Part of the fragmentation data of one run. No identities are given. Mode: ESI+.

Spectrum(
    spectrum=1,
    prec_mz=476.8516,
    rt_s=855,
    peak_list=[(86.1008, 61), (88.1135, 92), (102.1288, 53), (133.0888, 136), (177.1148, 192), (441.3203, 83), (459.2771, 999), (459.4491, 84)]
)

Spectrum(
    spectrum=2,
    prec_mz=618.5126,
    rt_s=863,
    peak_list=[(88.1130, 304), (102.1294, 45), (228.2688, 173), (413.2680, 195), (558.1965, 52), (558.2582, 35), (577.3195, 53), (577.3485, 53), (618.5099, 999)]
)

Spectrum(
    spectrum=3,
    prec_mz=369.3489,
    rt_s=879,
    peak_list=[(147.1178, 39), (161.1324, 53), (164.9536, 240), (182.9636, 73), (192.9592, 92), (221.0079, 34), (266.9798, 999), (311.1296, 83), (334.2806, 42), (351.2129, 36), (369.3513, 618)]
)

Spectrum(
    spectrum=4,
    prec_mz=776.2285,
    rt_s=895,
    peak_list=[(221.0848, 13), (223.0636, 62), (266.9986, 30), (281.0508, 135), (285.0090, 15), (297.0821, 62), (299.0602, 29), (341.0166, 119), (355.0707, 402), (359.0263, 28), (371.1004, 408), (389.1158, 29), (415.0348, 24), (429.0876, 178), (445.1205, 208), (503.1061, 128), (519.1415, 41), (741.1932, 147), (776.2294, 999)]
)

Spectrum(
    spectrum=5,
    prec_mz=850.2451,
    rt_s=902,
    peak_list=[(221.0830, 13), (223.0646, 38), (266.9985, 25), (281.0512, 80), (285.0077, 16), (297.0832, 35), (341.0193, 82), (355.0694, 406), (359.0334, 13), (371.1002, 307), (429.0856, 157), (445.1187, 178), (503.1066, 61), (519.1422, 21), (576.5072, 18), (577.1252, 30), (815.2088, 148), (850.2486, 999)]
)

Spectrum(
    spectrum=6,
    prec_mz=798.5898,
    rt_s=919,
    peak_list=[(149.0224, 184), (167.0336, 70), (261.1487, 44), (279.1579, 92), (391.2828, 999), (798.5864, 142)]
)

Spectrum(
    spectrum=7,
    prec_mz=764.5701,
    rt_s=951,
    peak_list=[(102.1282, 119), (579.5316, 319), (764.5667, 999)]
)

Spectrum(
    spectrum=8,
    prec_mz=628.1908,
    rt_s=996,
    peak_list=[(223.0645, 247), (266.9992, 149), (281.0482, 109), (297.0846, 91), (299.0629, 33), (341.0217, 182), (355.0712, 851), (371.1004, 999), (429.0865, 189), (445.1219, 263), (593.1686, 47), (611.1684, 36), (628.1899, 475)]
)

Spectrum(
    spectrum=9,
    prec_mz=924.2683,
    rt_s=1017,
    peak_list=[(223.0603, 23), (266.9996, 13), (281.0504, 45), (297.0874, 12), (299.0584, 17), (341.0174, 72), (355.0698, 249), (359.0259, 9), (371.1014, 260), (429.0891, 222), (445.1195, 179), (503.1093, 25), (519.1275, 9), (519.1524, 8), (889.2280, 102), (924.2677, 999)]
)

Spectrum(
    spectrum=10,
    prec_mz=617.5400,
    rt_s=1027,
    peak_list=[(88.1147, 169), (102.1280, 999), (557.2429, 849), (557.3249, 212), (582.3688, 542), (600.3712, 330)]
)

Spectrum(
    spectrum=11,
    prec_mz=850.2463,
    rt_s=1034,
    peak_list=[(223.0640, 36), (266.9996, 40), (281.0488, 76), (297.0842, 44), (341.0150, 99), (355.0694, 478), (359.0247, 23), (371.0991, 349), (415.0357, 20), (429.0885, 180), (445.1199, 190), (503.1110, 53), (519.1404, 41), (577.1196, 31), (815.2083, 164), (850.2485, 999)]
)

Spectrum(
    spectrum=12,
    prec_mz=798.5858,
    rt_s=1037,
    peak_list=[(149.0234, 187), (167.0340, 71), (261.1481, 48), (279.1585, 98), (391.2837, 999), (798.5842, 133)]
)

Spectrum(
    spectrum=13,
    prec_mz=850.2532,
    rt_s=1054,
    peak_list=[(221.0825, 23), (223.0674, 37), (267.0003, 35), (281.0514, 85), (297.0823, 24), (341.0174, 98), (355.0685, 435), (359.0325, 26), (371.1018, 314), (415.0441, 20), (429.0895, 165), (445.1204, 224), (503.1068, 65), (519.1396, 21), (577.1216, 26), (815.2134, 134), (850.2477, 999)]
)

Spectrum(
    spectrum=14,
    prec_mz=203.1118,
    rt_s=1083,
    peak_list=[(82.9990, 588), (101.0090, 999), (102.0118, 55), (111.0038, 31), (119.0190, 191), (143.0189, 233), (143.0550, 490), (161.0305, 153), (161.0662, 331), (161.9668, 40), (186.1141, 40), (203.1106, 186)]
)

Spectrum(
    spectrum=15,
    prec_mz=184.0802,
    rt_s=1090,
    peak_list=[(71.0781, 50), (82.9995, 999), (83.0213, 54), (86.0957, 55), (101.0080, 969), (119.0199, 225), (124.0238, 508), (125.1061, 99), (142.9793, 176), (143.0182, 70), (143.0566, 731), (161.0644, 103), (184.0762, 240)]
)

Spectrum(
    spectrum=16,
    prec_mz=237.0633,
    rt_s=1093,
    peak_list=[(54.9890, 38), (56.9672, 40), (98.9766, 999), (116.9677, 129), (116.9851, 77), (158.9967, 553), (159.0332, 225), (177.0057, 151), (177.0414, 95), (195.0355, 125), (219.0188, 53), (219.0528, 148), (219.0927, 34), (219.1286, 34)]
)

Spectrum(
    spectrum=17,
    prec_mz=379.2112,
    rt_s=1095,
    peak_list=[(149.0195, 39), (154.9321, 85), (172.9437, 154), (196.9447, 96), (198.9674, 35), (214.9530, 999), (232.9633, 147), (256.9620, 236), (257.0071, 63), (258.9571, 253), (274.9733, 95), (275.0093, 151), (276.9677, 139), (293.0319, 43), (318.9995, 56), (360.9691, 37)]
)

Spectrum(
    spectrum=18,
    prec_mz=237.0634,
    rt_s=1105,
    peak_list=[(54.9902, 53), (98.9757, 999), (99.0095, 44), (116.9677, 147), (116.9878, 35), (117.0224, 50), (158.9959, 532), (159.0330, 246), (177.0051, 141), (177.0425, 78), (195.0352, 109), (218.9507, 32), (219.0191, 119), (219.0574, 243)]
)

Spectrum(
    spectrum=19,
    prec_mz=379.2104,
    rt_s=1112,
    peak_list=[(98.9768, 32), (149.0238, 90), (154.9326, 102), (172.9444, 155), (196.9440, 90), (214.9543, 999), (232.9640, 166), (256.9651, 268), (257.0010, 171), (257.9676, 47), (258.9642, 242), (274.9736, 65), (275.0139, 149), (276.9621, 58), (276.9771, 84), (318.9953, 60), (337.0105, 39)]
)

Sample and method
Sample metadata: run type: pooled QC
Dataset: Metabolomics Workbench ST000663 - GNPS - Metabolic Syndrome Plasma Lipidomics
